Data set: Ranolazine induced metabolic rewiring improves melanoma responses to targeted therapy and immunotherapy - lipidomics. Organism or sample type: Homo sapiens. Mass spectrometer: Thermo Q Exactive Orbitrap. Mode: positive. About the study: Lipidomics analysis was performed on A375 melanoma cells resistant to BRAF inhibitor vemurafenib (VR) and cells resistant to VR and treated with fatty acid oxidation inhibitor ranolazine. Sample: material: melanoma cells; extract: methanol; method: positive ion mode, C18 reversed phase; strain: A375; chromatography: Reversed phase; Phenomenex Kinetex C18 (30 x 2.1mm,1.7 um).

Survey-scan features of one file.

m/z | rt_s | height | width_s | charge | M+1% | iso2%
278.1602 | 7 | 1.3e4 | 6 | - | - | -
150.0137 | 14 | 2.5e5 | 10 | - | - | -
230.9384 | 16 | 3.0e5 | 7 | - | - | -
240.8597 | 16 | 2.7e5 | 11 | - | - | -
528.7885 | 17 | 2.4e5 | 8 | - | - | -
144.0477 | 18 | 3.0e5 | 8 | - | - | -
313.0242 | 18 | 2.9e5 | 5 | - | - | -
410.9398 | 18 | 2.8e5 | 5 | - | - | -
504.7908 | 18 | 2.6e5 | 6 | - | - | -
206.0552 | 19 | 2.6e5 | 10 | - | - | -
144.9274 | 19 | 2.6e5 | 4 | - | - | -
182.9020 | 19 | 2.5e5 | 6 | - | - | -
501.0888 | 20 | 2.9e5 | 5 | - | - | -
195.0804 | 20 | 1.9e5 | 6 | - | - | -
462.8066 | 20 | 1.9e5 | 6 | - | - | -
734.3167 | 20 | 1.7e5 | 5 | - | - | -
129.0546 | 22 | 2.4e5 | 6 | - | - | -
444.2380 | 22 | 2.3e5 | 6 | - | - | -
278.8806 | 22 | 9.6e4 | 5 | - | - | -
128.1073 | 23 | 2.3e5 | 133 | - | - | -
344.9844 | 23 | 1.9e5 | 19 | - | - | -
262.9818 | 23 | 1.7e5 | 22 | - | - | -
331.2848 | 23 | 1.7e5 | 41 | - | - | -
460.2703 | 23 | 1.4e5 | 9 | - | - | -
148.0604 | 24 | 1.0e5 | 9 | - | - | -
426.9879 | 24 | 8.5e4 | 11 | - | - | -
362.9848 | 24 | 7.4e4 | 6 | - | - | -
317.1151 | 24 | 5.6e4 | 15 | - | - | -
175.1191 | 25 | 1.8e5 | 14 | - | - | -
302.1444 | 25 | 1.6e5 | 18 | - | - | -
285.2062 | 25 | 9.3e4 | 7 | - | - | -
208.9823 | 25 | 8.3e4 | 10 | - | - | -
337.1987 | 25 | 6.5e4 | 20 | - | - | -
322.9932 | 25 | 4.4e4 | 23 | - | - | -
249.1099 | 25 | 4.2e4 | 17 | - | - | -
159.0419 | 26 | 6.6e4 | 19 | - | - | -
367.1725 | 26 | 5.2e4 | 14 | - | - | -
156.0768 | 26 | 4.8e4 | 11 | - | - | -
299.2219 | 28 | 1.1e5 | 9 | - | - | -
399.1908 | 28 | 1.0e5 | 7 | - | - | -
329.0067 | 28 | 9.5e4 | 15 | - | - | -
311.1466 | 28 | 6.7e4 | 18 | - | - | -
337.1627 | 28 | 3.9e4 | 14 | - | - | -
181.1310 | 28 | 3.7e4 | 15 | - | - | -
277.1416 | 28 | 3.6e4 | 13 | - | - | -
283.1156 | 28 | 3.2e4 | 17 | - | - | -
273.1674 | 29 | 1.4e5 | 27 | - | - | -
413.2668 | 29 | 7.8e4 | 15 | - | - | -
377.1157 | 29 | 7.7e4 | 9 | - | - | -
239.0892 | 29 | 6.5e4 | 18 | - | - | -
233.0790 | 29 | 6.3e4 | 18 | - | - | -
325.1626 | 29 | 5.5e4 | 19 | - | - | -
180.9786 | 29 | 5.4e4 | 19 | - | - | -
425.2146 | 29 | 4.7e4 | 12 | - | - | -
409.2199 | 29 | 4.5e4 | 10 | - | - | -
293.1733 | 29 | 4.1e4 | 15 | - | - | -
217.0814 | 29 | 4.0e4 | 11 | - | - | -
341.1572 | 29 | 3.6e4 | 21 | - | - | -
291.1937 | 29 | 3.5e4 | 12 | - | - | -
271.1156 | 29 | 3.4e4 | 17 | - | - | -
399.1777 | 29 | 3.3e4 | 9 | - | - | -
435.1688 | 30 | 1.5e5 | 9 | 1 | 27 | 29
215.1253 | 30 | 1.1e5 | 22 | - | - | -
335.1255 | 30 | 1.1e5 | 20 | - | - | -
295.1521 | 30 | 7.1e4 | 20 | - | - | -
270.9567 | 30 | 4.2e4 | 8 | - | - | -
365.1369 | 30 | 3.6e4 | 11 | - | - | -
132.1023 | 30 | 3.3e4 | 69 | - | - | -
299.1582 | 31 | 4.1e4 | 5 | - | - | -
399.3475 | 31 | 3.7e4 | 87 | - | - | -
281.1366 | 31 | 3.4e4 | 18 | - | - | -
427.2312 | 33 | 3.0e4 | 12 | - | - | -
233.1493 | 33 | 2.6e4 | 16 | - | - | -
423.1998 | 33 | 2.2e4 | 5 | - | - | -
188.1760 | 34 | 1.1e5 | 26 | - | - | -
170.0945 | 34 | 3.3e4 | 18 | - | - | -
385.2570 | 34 | 2.5e4 | 5 | - | - | -
359.3160 | 35 | 9.1e4 | 52 | - | - | -
313.2378 | 35 | 9.0e4 | 13 | - | - | -
508.0042 | 35 | 4.4e4 | 34 | - | - | -
249.9080 | 35 | 2.7e4 | 62 | - | - | -
140.9950 | 35 | 1.7e4 | 12 | - | - | -
684.2040 | 37 | 2.3e4 | 64 | - | - | -
524.8087 | 37 | 2.2e4 | 12 | - | - | -
420.8228 | 37 | 1.8e4 | 10 | - | - | -
158.1655 | 38 | 9.2e4 | 32 | - | - | -
157.0863 | 38 | 2.8e4 | 12 | - | - | -
145.0975 | 38 | 2.8e4 | 84 | - | - | -
272.2589 | 38 | 2.2e4 | 53 | - | - | -
521.2293 | 39 | 1.9e5 | 9 | 1 | 32 | -
356.0767 | 39 | 2.4e4 | 38 | - | - | -
142.0353 | 39 | 2.2e4 | 40 | - | - | -
512.0629 | 41 | 1.3e5 | 8 | 1 | 24 | 33
369.8672 | 41 | 4.7e4 | 35 | - | - | -
494.0729 | 41 | 3.8e4 | 6 | - | - | -
347.8851 | 41 | 2.5e4 | 39 | - | - | -
332.2883 | 41 | 2.4e4 | 42 | - | - | -
383.0622 | 41 | 2.2e4 | 5 | - | - | -
136.0219 | 41 | 1.6e4 | 31 | - | - | -
202.1442 | 41 | 1.6e4 | 27 | - | - | -
528.0366 | 42 | 3.1e4 | 8 | - | - | -
348.3115 | 42 | 2.5e4 | 40 | - | - | -
700.2558 | 42 | 1.6e4 | 18 | - | - | -
429.2603 | 42 | 1.4e4 | 9 | - | - | -
354.2856 | 43 | 1.5e5 | 94 | - | - | -
227.2234 | 43 | 2.6e4 | 31 | - | - | -
398.8411 | 43 | 2.1e4 | 32 | - | - | -
212.1649 | 43 | 1.6e4 | 29 | - | - | -
301.2855 | 44 | 8.3e4 | 8 | - | - | -
240.2327 | 44 | 2.7e4 | 73 | - | - | -
156.1023 | 44 | 2.2e4 | 58 | - | - | -
391.8489 | 44 | 1.7e4 | 5 | - | - | -
167.0488 | 44 | 1.7e4 | 30 | - | - | -
181.0288 | 46 | 1.8e5 | 77 | - | - | -
199.0016 | 46 | 4.7e4 | 77 | - | - | -
360.3195 | 46 | 1.9e4 | 22 | - | - | -
167.1434 | 46 | 1.6e4 | 16 | - | - | -
153.1026 | 46 | 1.4e4 | 18 | - | - | -
210.0846 | 46 | 1.3e4 | 9 | - | - | -
165.0513 | 47 | 9.6e4 | 67 | - | - | -
225.0434 | 47 | 3.4e4 | 16 | - | - | -
502.8260 | 47 | 3.1e4 | 30 | - | - | -
229.1077 | 47 | 1.5e4 | 26 | - | - | -
223.0641 | 48 | 2.2e5 | 16 | - | - | -
224.0631 | 48 | 3.1e4 | 17 | - | - | -
225.0610 | 48 | 2.6e4 | 12 | - | - | -
286.2383 | 48 | 1.9e4 | 21 | - | - | -
369.2629 | 48 | 1.8e4 | 21 | - | - | -
169.1339 | 50 | 1.4e4 | 9 | - | - | -
200.0234 | 51 | 2.3e4 | 57 | - | - | -
174.1129 | 51 | 1.5e4 | 25 | - | - | -
221.1178 | 52 | 6.6e4 | 17 | - | - | -
1032.3698 | 52 | 4.0e4 | 6 | - | - | -
222.0555 | 52 | 1.7e4 | 31 | - | - | -
234.1495 | 52 | 1.3e4 | 12 | - | - | -
454.8454 | 52 | 1.3e4 | 6 | - | - | -
294.2070 | 54 | 5.6e4 | 14 | - | - | -
297.0830 | 54 | 2.3e4 | 31 | - | - | -
203.1072 | 54 | 1.7e4 | 6 | - | - | -
452.3231 | 54 | 1.4e4 | 9 | - | - | -
284.2952 | 54 | 1.4e4 | 10 | - | - | -
388.2692 | 54 | 1.3e4 | 9 | - | - | -
329.2693 | 55 | 5.1e4 | 31 | - | - | -
158.0128 | 55 | 4.0e4 | 73 | - | - | -
328.2571 | 55 | 3.2e4 | 26 | - | - | -
311.2586 | 55 | 2.9e4 | 65 | - | - | -
142.1230 | 55 | 2.1e4 | 61 | - | - | -
685.2047 | 55 | 1.6e4 | 16 | - | - | -
345.2030 | 55 | 1.4e4 | 5 | - | - | -
367.2472 | 56 | 3.1e4 | 49 | - | - | -
199.0395 | 56 | 1.7e4 | 29 | - | - | -
332.1709 | 56 | 1.6e4 | 14 | - | - | -
127.0757 | 56 | 1.3e4 | 14 | - | - | -
184.0823 | 57 | 1.7e5 | 86 | - | - | -
140.0022 | 57 | 1.2e5 | 83 | - | - | -
361.2744 | 57 | 1.1e5 | 7 | - | - | -
621.3050 | 57 | 5.7e4 | 7 | - | - | -
304.3005 | 57 | 5.4e4 | 35 | - | - | -
241.0864 | 57 | 4.5e4 | 77 | - | - | -
448.2556 | 57 | 1.5e4 | 14 | - | - | -
432.2965 | 57 | 1.5e4 | 8 | - | - | -
276.1448 | 57 | 1.3e4 | 18 | - | - | -
447.1812 | 59 | 2.5e5 | 6 | 1 | 27 | -
277.1759 | 59 | 1.4e5 | 127 | - | - | -
464.2079 | 59 | 1.1e5 | 6 | 1 | 33 | -
534.2866 | 59 | 5.3e4 | 8 | 1 | 44 | -
199.9995 | 59 | 3.1e4 | 65 | - | - | -
154.0867 | 59 | 1.2e4 | 13 | - | - | -
309.2276 | 60 | 2.2e4 | 40 | - | - | -
345.2643 | 60 | 2.1e4 | 21 | - | - | -
404.2650 | 60 | 1.8e4 | 10 | - | - | -
228.1963 | 60 | 1.6e4 | 47 | - | - | -
385.2740 | 61 | 4.0e4 | 5 | - | - | -
157.1227 | 61 | 1.6e4 | 27 | - | - | -
218.0705 | 61 | 1.6e4 | 21 | - | - | -
236.1650 | 63 | 1.4e4 | 17 | - | - | -
616.4642 | 64 | 4.6e4 | 7 | - | - | -
334.8857 | 64 | 2.0e4 | 38 | - | - | -
528.4116 | 65 | 7.2e4 | 5 | - | - | -
572.4375 | 65 | 6.0e4 | 5 | - | - | -
215.1279 | 65 | 2.9e4 | 17 | - | - | -
139.9882 | 65 | 2.0e4 | 48 | - | - | -
200.9971 | 65 | 1.8e4 | 40 | - | - | -
292.1760 | 65 | 1.4e4 | 14 | - | - | -
230.2484 | 67 | 2.2e5 | 25 | 1 | 15 | -
484.3854 | 67 | 9.7e4 | 5 | - | - | -
326.2332 | 67 | 3.0e4 | 66 | - | - | -
315.1918 | 67 | 1.9e4 | 26 | - | - | -
439.2679 | 67 | 1.6e4 | 10 | - | - | -
189.1641 | 67 | 1.4e4 | 12 | - | - | -
440.3592 | 68 | 1.2e5 | 5 | - | - | -
468.3096 | 68 | 7.5e4 | 10 | - | - | -
158.0492 | 68 | 1.8e4 | 48 | - | - | -
341.2696 | 69 | 2.5e4 | 25 | - | - | -
199.1809 | 69 | 2.2e4 | 73 | - | - | -
219.2112 | 69 | 1.8e4 | 52 | - | - | -
396.3328 | 70 | 7.5e4 | 5 | - | - | -
335.2798 | 70 | 4.4e4 | 8 | - | - | -
500.2778 | 70 | 3.4e4 | 9 | 1 | 48 | -
202.0929 | 70 | 1.7e4 | 36 | - | - | -
358.2223 | 70 | 1.7e4 | 17 | - | - | -
180.1097 | 70 | 1.7e4 | 14 | - | - | -
242.1392 | 70 | 1.5e4 | 23 | - | - | -
524.2995 | 72 | 8.6e4 | 10 | - | - | -
244.1399 | 72 | 4.5e4 | 83 | - | - | -
346.1873 | 72 | 2.8e4 | 18 | - | - | -
186.0799 | 72 | 2.8e4 | 70 | - | - | -
202.1806 | 72 | 2.0e4 | 55 | - | - | -
161.0662 | 72 | 2.0e4 | 44 | - | - | -
190.0503 | 72 | 1.9e4 | 51 | - | - | -
185.0825 | 72 | 1.7e4 | 34 | - | - | -
245.1388 | 72 | 1.7e4 | 10 | - | - | -
177.0914 | 72 | 1.7e4 | 30 | - | - | -
160.1336 | 72 | 1.7e4 | 25 | - | - | -
434.2399 | 72 | 1.6e4 | 5 | - | - | -
230.1393 | 72 | 1.4e4 | 17 | - | - | -
345.1851 | 73 | 6.7e4 | 6 | - | - | -
353.2693 | 73 | 6.1e4 | 22 | - | - | -
215.1278 | 73 | 2.9e4 | 5 | - | - | -
257.2116 | 74 | 6.4e4 | 9 | - | - | -
297.2051 | 74 | 6.2e4 | 8 | - | - | -
210.1494 | 74 | 1.9e4 | 55 | - | - | -
343.1748 | 74 | 1.7e4 | 21 | - | - | -
485.2721 | 74 | 1.6e4 | 17 | - | - | -
494.3254 | 76 | 1.7e5 | 10 | 1 | 30 | -
177.0438 | 76 | 2.9e4 | 77 | - | - | -
758.2229 | 76 | 2.1e4 | 58 | - | - | -
210.1131 | 76 | 2.1e4 | 43 | - | - | -
207.1748 | 76 | 1.9e4 | 25 | - | - | -
327.2536 | 77 | 1.5e5 | 40 | - | - | -
722.5062 | 77 | 3.7e4 | 9 | - | - | -
479.3205 | 77 | 2.9e4 | 25 | - | - | -
371.3278 | 77 | 2.3e4 | 31 | - | - | -
362.2906 | 77 | 2.3e4 | 23 | - | - | -
554.1773 | 77 | 1.9e4 | 38 | - | - | -
287.1489 | 77 | 1.6e4 | 10 | - | - | -
200.0598 | 78 | 1.9e5 | 86 | 1 | 9 | -
253.2166 | 78 | 5.7e4 | 106 | - | - | -
678.4799 | 78 | 4.4e4 | 6 | - | - | -
235.2063 | 78 | 3.5e4 | 61 | - | - | -
260.1176 | 78 | 3.3e4 | 79 | - | - | -
176.1398 | 78 | 3.3e4 | 72 | - | - | -
225.2218 | 78 | 2.2e4 | 16 | - | - | -
133.1016 | 78 | 1.9e4 | 39 | - | - | -
192.1387 | 78 | 1.6e4 | 30 | - | - | -
276.1449 | 78 | 1.6e4 | 13 | - | - | -
313.1440 | 80 | 1.2e5 | 52 | 1 | 22 | -
203.1132 | 80 | 6.6e4 | 100 | - | - | -
634.4538 | 80 | 4.1e4 | 9 | - | - | -
568.3412 | 80 | 3.5e4 | 6 | - | - | -
482.3258 | 80 | 3.3e4 | 7 | - | - | -
262.1654 | 80 | 2.0e4 | 56 | - | - | -
401.2290 | 80 | 2.0e4 | 18 | - | - | -
188.1285 | 80 | 2.0e4 | 47 | - | - | -
329.1961 | 80 | 1.8e4 | 44 | - | - | -
502.2939 | 81 | 2.2e5 | 8 | - | - | -
526.2940 | 81 | 1.4e5 | 8 | 1 | 36 | -
520.3413 | 81 | 1.0e5 | 10 | - | - | -
590.4275 | 81 | 3.3e4 | 10 | - | - | -
186.1493 | 81 | 2.4e4 | 79 | - | - | -
217.1956 | 81 | 2.1e4 | 34 | - | - | -
229.1077 | 81 | 1.8e4 | 20 | - | - | -
164.1074 | 81 | 1.8e4 | 45 | - | - | -
211.0973 | 81 | 1.8e4 | 30 | - | - | -
332.3318 | 82 | 1.0e5 | 26 | 1 | 27 | -
466.3303 | 82 | 9.9e4 | 6 | - | - | -
297.0831 | 82 | 5.4e4 | 14 | - | - | -
267.1722 | 82 | 4.0e4 | 49 | - | - | -
318.3009 | 82 | 3.7e4 | 12 | - | - | -
247.2425 | 82 | 3.4e4 | 16 | - | - | -
546.4010 | 82 | 3.0e4 | 13 | - | - | -
283.2272 | 82 | 2.1e4 | 56 | - | - | -
400.2702 | 82 | 2.0e4 | 8 | - | - | -
223.2061 | 82 | 1.8e4 | 29 | - | - | -
390.3221 | 83 | 3.0e5 | 6 | 1 | 21 | -
395.2776 | 83 | 2.9e5 | 8 | 1 | 24 | -
431.3489 | 83 | 2.7e5 | 10 | 1 | 24 | -
357.3007 | 83 | 2.4e5 | 13 | 1 | 20 | -
339.2901 | 83 | 1.6e5 | 22 | 1 | 22 | -
265.2531 | 83 | 1.0e5 | 16 | - | - | -
397.2940 | 83 | 5.5e4 | 17 | - | - | -
411.2512 | 83 | 4.8e4 | 9 | - | - | -
298.3475 | 83 | 3.7e4 | 30 | - | - | -
478.2941 | 83 | 3.5e4 | 6 | - | - | -
253.2531 | 83 | 3.5e4 | 23 | - | - | -
502.3745 | 83 | 2.8e4 | 14 | - | - | -
245.2268 | 83 | 2.6e4 | 40 | - | - | -
146.1179 | 83 | 2.3e4 | 60 | - | - | -
413.2662 | 83 | 2.3e4 | 31 | - | - | -
300.2622 | 83 | 2.0e4 | 12 | - | - | -
420.2962 | 83 | 2.0e4 | 6 | - | - | -
210.1208 | 83 | 1.9e4 | 14 | - | - | -
134.1179 | 83 | 1.9e4 | 57 | - | - | -
263.2374 | 85 | 6.1e4 | 66 | - | - | -
508.3410 | 85 | 5.4e4 | 8 | - | - | -
159.0332 | 85 | 3.8e4 | 82 | - | - | -
375.3117 | 85 | 3.2e4 | 14 | - | - | -
458.3479 | 85 | 2.6e4 | 7 | - | - | -
206.0897 | 85 | 2.2e4 | 57 | - | - | -
151.1485 | 85 | 1.9e4 | 35 | - | - | -
377.1969 | 85 | 1.9e4 | 13 | - | - | -
153.0550 | 85 | 1.7e4 | 31 | - | - | -
209.1905 | 85 | 1.6e4 | 9 | - | - | -
529.3136 | 86 | 7.0e4 | 16 | - | - | -
403.2331 | 86 | 4.8e4 | 7 | - | - | -
644.4954 | 86 | 3.4e4 | 12 | - | - | -
381.3005 | 86 | 2.3e4 | 9 | - | - | -
200.1286 | 86 | 2.0e4 | 55 | - | - | -
169.1339 | 86 | 1.8e4 | 30 | - | - | -
282.2797 | 87 | 2.9e5 | 7 | 1 | 18 | -
300.2903 | 87 | 1.5e5 | 7 | - | - | -
600.4685 | 87 | 4.1e4 | 13 | - | - | -
221.1905 | 87 | 1.7e4 | 23 | - | - | -
599.3163 | 89 | 9.9e4 | 7 | - | - | -
556.4423 | 89 | 6.4e4 | 14 | - | - | -
458.3124 | 89 | 3.0e4 | 29 | - | - | -
185.1540 | 89 | 2.0e4 | 56 | - | - | -
254.1755 | 89 | 1.9e4 | 58 | - | - | -
601.3361 | 90 | 2.4e5 | 4 | 1 | 29 | -
315.1745 | 90 | 1.3e5 | 4 | 1 | 33 | -
512.4165 | 90 | 7.7e4 | 17 | - | - | -
518.3219 | 90 | 6.0e4 | 9 | - | - | -
342.3094 | 90 | 4.3e4 | 20 | - | - | -
502.3398 | 90 | 3.9e4 | 9 | - | - | -
265.2167 | 90 | 3.3e4 | 86 | - | - | -
328.2572 | 90 | 2.4e4 | 8 | - | - | -
167.0707 | 90 | 1.9e4 | 58 | - | - | -
468.3908 | 91 | 8.0e4 | 21 | - | - | -
397.3326 | 91 | 2.8e4 | 33 | - | - | -
341.2694 | 91 | 2.7e4 | 12 | - | - | -
184.1336 | 91 | 2.6e4 | 81 | - | - | -
316.2125 | 91 | 2.6e4 | 74 | - | - | -
353.2329 | 91 | 2.0e4 | 5 | - | - | -
173.0817 | 91 | 1.9e4 | 51 | - | - | -
454.2939 | 93 | 1.3e5 | 7 | - | - | -
313.2379 | 93 | 1.3e5 | 12 | - | - | -
302.3059 | 93 | 8.3e4 | 5 | - | - | -
424.3641 | 93 | 7.5e4 | 16 | - | - | -
249.1854 | 93 | 2.5e4 | 73 | - | - | -
326.3788 | 94 | 1.3e5 | 13 | - | - | -
258.2797 | 94 | 9.4e4 | 13 | - | - | -
281.2479 | 94 | 7.6e4 | 83 | - | - | -
372.3480 | 94 | 5.8e4 | 5 | - | - | -
363.3111 | 94 | 3.1e4 | 18 | - | - | -
702.5377 | 94 | 2.9e4 | 12 | - | - | -
311.2223 | 94 | 2.5e4 | 77 | - | - | -
156.1387 | 94 | 2.5e4 | 79 | - | - | -
225.1131 | 94 | 2.4e4 | 35 | - | - | -
460.2921 | 94 | 2.3e4 | 47 | - | - | -
299.2223 | 95 | 2.1e5 | 8 | - | - | -
677.3808 | 95 | 9.6e4 | 5 | - | - | -
614.4843 | 95 | 5.1e4 | 21 | - | - | -
315.2173 | 95 | 4.8e4 | 8 | - | - | -
199.1697 | 95 | 3.5e4 | 73 | - | - | -
658.5110 | 95 | 3.5e4 | 20 | - | - | -
380.3378 | 95 | 2.9e4 | 16 | - | - | -
225.1853 | 95 | 2.8e4 | 81 | - | - | -
327.2174 | 95 | 2.8e4 | 17 | - | - | -
377.2683 | 95 | 2.7e4 | 8 | - | - | -
362.2543 | 95 | 2.7e4 | 77 | - | - | -
480.3459 | 96 | 2.4e5 | 7 | 1 | 24 | -
285.2067 | 96 | 2.1e5 | 7 | - | - | -
407.2389 | 96 | 5.6e4 | 7 | - | - | -
402.3586 | 96 | 5.5e4 | 20 | - | - | -
287.1858 | 96 | 5.0e4 | 5 | - | - | -
301.2016 | 96 | 4.7e4 | 10 | - | - | -
434.3400 | 96 | 4.4e4 | 9 | - | - | -
347.2179 | 96 | 4.0e4 | 13 | - | - | -
399.2504 | 96 | 3.7e4 | 56 | - | - | -
371.2800 | 96 | 3.3e4 | 18 | - | - | -
535.3592 | 96 | 3.0e4 | 8 | - | - | -
179.1434 | 96 | 2.8e4 | 77 | - | - | -
211.1697 | 96 | 2.7e4 | 75 | - | - | -
283.1909 | 96 | 2.6e4 | 64 | - | - | -
135.1171 | 96 | 2.5e4 | 73 | - | - | -
193.1591 | 96 | 2.2e4 | 66 | - | - | -
246.1705 | 96 | 2.1e4 | 66 | - | - | -
157.1227 | 96 | 2.1e4 | 30 | - | - | -
284.2953 | 96 | 2.1e4 | 10 | - | - | -
315.1926 | 96 | 2.0e4 | 10 | - | - | -
175.1486 | 96 | 1.9e4 | 56 | - | - | -
310.2018 | 96 | 1.9e4 | 20 | - | - | -
210.1209 | 96 | 1.9e4 | 10 | - | - | -
482.3619 | 98 | 2.2e5 | 4 | - | - | -
271.1908 | 98 | 1.9e5 | 7 | - | - | -
257.1752 | 98 | 1.6e5 | 7 | - | - | -
427.2678 | 98 | 1.6e5 | 9 | 1 | 21 | 24
341.2095 | 98 | 1.1e5 | 5 | - | - | -
445.1951 | 98 | 1.1e5 | 5 | - | - | -
530.3257 | 98 | 8.6e4 | 7 | - | - | -
211.2060 | 98 | 7.5e4 | 5 | - | - | -
239.1492 | 98 | 5.7e4 | 127 | - | - | -
443.2410 | 98 | 5.6e4 | 8 | - | - | -
463.3384 | 98 | 5.0e4 | 5 | - | - | -
361.2337 | 98 | 3.6e4 | 47 | - | - | -
455.3856 | 98 | 3.4e4 | 29 | - | - | -
589.3710 | 98 | 3.1e4 | 10 | - | - | -
446.3120 | 98 | 3.0e4 | 42 | - | - | -
507.2923 | 98 | 2.9e4 | 10 | - | - | -
495.3291 | 98 | 2.9e4 | 10 | - | - | -
